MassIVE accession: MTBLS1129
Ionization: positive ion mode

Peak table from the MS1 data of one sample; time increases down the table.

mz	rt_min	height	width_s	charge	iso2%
450.291	8.14	7.8e3	70	-	-
378.212	8.14	4.7e3	3	-	-
813.550	8.14	3.2e3	3	-	-
380.209	8.14	1.6e4	4	1	38
798.538	8.14	1.6e4	33	-	-
802.534	8.14	1.5e4	3	-	-
872.536	8.14	1.4e4	6	1	17
804.834	8.14	1.4e4	2	-	-
820.520	8.14	1.1e4	21	1	38
812.559	8.14	1.1e4	3	-	-
494.317	8.14	8.7e3	33	-	-
814.567	8.14	8.5e3	4	1	-
741.530	8.14	8.4e3	20	-	-
301.075	8.14	8.1e3	20	-	-
582.368	8.14	7.9e3	47	1	-
770.497	8.14	7.6e3	23	1	-
876.567	8.14	6.5e3	6	1	36
835.662	8.14	6.3e3	9	-	-
745.478	8.14	6.3e3	7	-	-
836.608	8.14	5.5e3	25	-	-
728.516	8.14	5.4e3	7	1	-
783.069	8.14	5.3e3	2	-	-
749.524	8.14	5.1e3	33	-	-
666.477	8.14	4.8e3	21	-	-
816.581	8.14	4.6e3	3	-	-
808.867	8.14	4.5e3	3	-	-
764.541	8.14	4.4e3	9	1	-
898.546	8.14	4.4e3	7	1	-
349.183	8.14	3.6e3	58	-	-
465.235	8.14	3.6e3	7	-	-
608.470	8.14	3.4e3	3	-	-
803.516	8.14	3.4e3	7	-	-
327.224	8.14	3.1e3	4	-	-
896.546	8.14	3.0e3	3	-	-
834.593	8.15	1.8e4	35	-	-
740.543	8.15	1.3e4	3	-	-
856.574	8.15	1.3e4	7	1	17
794.587	8.15	1.2e4	7	-	-
339.184	8.15	1.1e4	4	1	36
792.582	8.15	1.1e4	11	-	-
681.575	8.15	1.1e4	3	1	11
357.137	8.15	7.0e3	80	-	-
848.538	8.15	5.9e3	7	1	-
700.486	8.15	4.8e3	4	-	-
742.547	8.15	4.6e3	3	-	-
247.244	8.15	4.4e3	2	-	-
283.261	8.15	4.0e3	3	-	-
158.154	8.15	3.7e3	76	-	-
795.619	8.15	3.4e3	7	-	-
846.532	8.15	5.2e3	6	1	-
818.596	8.15	4.8e3	18	-	-
682.575	8.15	4.1e3	4	1	-
305.158	8.15	4.0e3	28	-	-
793.557	8.15	3.8e3	7	-	-
651.565	8.16	6.9e3	4	-	-
414.271	8.16	3.1e3	8	-	-
136.021	8.17	5.8e3	170	-	-
425.213	8.18	7.9e3	62	1	-
236.073	8.18	6.0e3	10	1	-
400.305	8.18	3.9e3	31	-	-
835.595	8.18	3.8e3	3	-	-
512.501	8.19	3.0e3	5	1	-
719.627	8.19	4.8e3	4	1	20
749.527	8.19	3.6e3	11	-	-
731.541	8.19	3.4e3	10	-	-
194.154	8.20	1.5e4	145	-	-
339.346	8.20	3.3e3	11	-	-
229.142	8.21	8.1e3	16	-	-
218.151	8.21	3.3e3	14	-	-
248.059	8.22	3.2e3	4	-	-
399.250	8.22	3.1e3	22	-	-
473.299	8.23	1.7e4	3	1	-
451.318	8.23	1.2e4	2	1	-
516.385	8.23	3.7e3	30	-	-
383.203	8.23	9.4e3	25	-	-
494.564	8.23	7.4e3	4	-	-
359.241	8.23	7.4e3	69	-	-
189.113	8.24	3.3e3	53	-	-
148.086	8.25	4.9e3	161	-	-
753.523	8.25	3.4e3	9	-	-
217.107	8.26	7.3e3	4	-	-
752.525	8.27	8.5e3	2	-	-
354.285	8.28	7.2e3	68	1	-
229.139	8.28	9.0e3	2	-	-
336.325	8.30	6.6e3	3	1	-
610.575	8.30	3.9e3	4	1	-
406.266	8.31	5.7e3	22	-	-
217.104	8.32	7.9e3	25	-	-
236.073	8.32	5.8e3	3	-	-
149.082	8.33	4.7e3	124	-	-
372.292	8.35	5.0e3	4	1	15
413.270	8.36	5.6e3	3	-	-
341.304	8.37	4.1e3	3	-	-
305.157	8.37	3.6e3	40	-	-
312.091	8.37	5.3e3	4	1	25
247.167	8.38	4.3e3	19	-	-
633.149	8.39	3.4e3	2	1	49
165.113	8.39	3.6e3	56	-	-
229.142	8.40	9.4e3	8	-	-
236.073	8.41	6.1e3	8	-	-
229.139	8.42	9.2e3	7	-	-
522.597	8.43	1.0e4	4	1	8
685.434	8.43	7.4e3	14	1	-
709.505	8.44	5.8e3	14	1	-
776.583	8.44	4.1e3	3	-	-
663.453	8.45	1.6e4	11	-	-
138.103	8.46	6.1e3	50	-	-
737.513	8.47	4.8e3	4	1	-
137.107	8.47	3.9e3	41	-	-
688.533	8.48	1.6e4	4	1	-
693.489	8.48	9.2e3	4	1	10
649.462	8.50	1.4e4	4	1	8
644.509	8.50	2.0e4	4	1	-
209.204	8.51	2.0e4	2	-	-
284.297	8.51	1.9e4	3	-	-
312.322	8.51	5.4e3	2	-	-
744.576	8.51	4.1e3	3	-	-
768.570	8.51	3.1e3	2	-	-
600.482	8.52	2.1e4	3	1	7
556.455	8.52	1.6e4	4	1	6
236.070	8.52	6.5e3	3	-	-
220.026	8.52	4.9e3	5	-	-
540.461	8.52	4.4e3	4	-	-
628.512	8.52	3.3e3	4	1	-
517.386	8.52	1.9e4	4	1	-
512.432	8.52	5.3e3	3	1	-
473.360	8.53	6.9e3	4	1	-
248.055	8.53	3.8e3	19	-	-
261.130	8.54	7.5e3	65	-	-
236.073	8.54	6.3e3	2	-	-
220.023	8.54	4.9e3	2	-	-
734.567	8.55	3.4e3	3	-	-
834.594	8.55	3.1e3	5	-	-
247.167	8.55	3.9e3	10	-	-
166.104	8.56	6.6e3	62	-	-
162.103	8.58	3.5e3	133	-	-
236.073	8.58	5.7e3	9	-	-
149.023	8.59	1.2e4	4	-	-
167.033	8.59	3.4e3	4	-	-
121.028	8.59	3.3e3	4	-	-
413.470	8.60	1.2e4	3	1	-
429.241	8.60	5.2e3	4	1	10
118.123	8.61	5.8e3	2	-	-
755.534	8.65	6.0e3	13	-	-
248.055	8.65	4.6e3	39	-	-
261.130	8.65	6.6e3	20	-	-
550.626	8.66	6.8e3	5	1	-
220.023	8.66	5.3e3	15	-	-
768.579	8.66	3.3e3	12	-	-
459.299	8.66	6.8e3	3	1	-
118.065	8.66	6.0e3	8	-	-
234.040	8.67	1.8e4	155	-	-
229.142	8.67	6.9e3	3	-	-
149.082	8.69	4.2e3	31	-	-
762.589	8.70	4.3e3	3	-	-
229.139	8.72	7.2e3	6	-	-
217.104	8.73	6.5e3	2	-	-
165.112	8.74	3.5e3	5	-	-
236.073	8.75	4.4e3	4	-	-
321.314	8.75	4.4e3	3	-	-
321.320	8.75	4.1e3	3	1	-
229.142	8.76	6.7e3	4	-	-
444.331	8.76	4.7e3	18	-	-
165.115	8.76	3.2e3	2	-	-
165.112	8.78	3.2e3	102	-	-
217.104	8.78	6.5e3	8	-	-
125.084	8.79	2.0e4	77	-	-
236.070	8.83	3.7e3	5	1	-
312.326	8.83	9.5e3	4	1	-
620.437	8.86	4.0e3	45	-	-
441.297	8.86	3.6e3	7	1	-
220.026	8.88	4.8e3	4	-	-
560.501	8.89	1.2e4	7	1	8
332.336	9.00	1.5e4	2	-	-
167.994	9.00	7.9e3	2	-	-
316.928	9.00	6.3e3	3	-	-
229.139	9.01	5.2e3	11	-	-
184.072	9.02	3.5e3	41	-	-
229.142	9.03	5.0e3	3	-	-
220.023	9.03	4.5e3	9	-	-
147.931	9.05	1.6e4	74	-	-
488.357	9.06	4.1e3	75	-	-
217.104	9.07	5.4e3	6	-	-
217.107	9.15	4.8e3	2	-	-
229.142	9.15	5.0e3	5	-	-
405.265	9.17	4.7e3	3	-	-
220.023	9.19	4.6e3	14	-	-
220.026	9.21	4.4e3	4	-	-
784.581	9.23	8.4e3	23	-	-
217.104	9.23	5.7e3	7	-	-
229.142	9.25	4.7e3	3	-	-
786.595	9.28	5.0e3	22	-	-
229.142	9.32	5.4e3	3	-	-
236.073	9.32	3.5e3	8	-	-
217.104	9.34	6.7e3	3	-	-
166.105	9.35	5.5e3	18	-	-
405.256	9.35	5.5e3	3	1	-
236.070	9.41	3.3e3	9	1	-
581.364	9.41	3.8e3	31	-	-
217.107	9.43	6.5e3	5	-	-
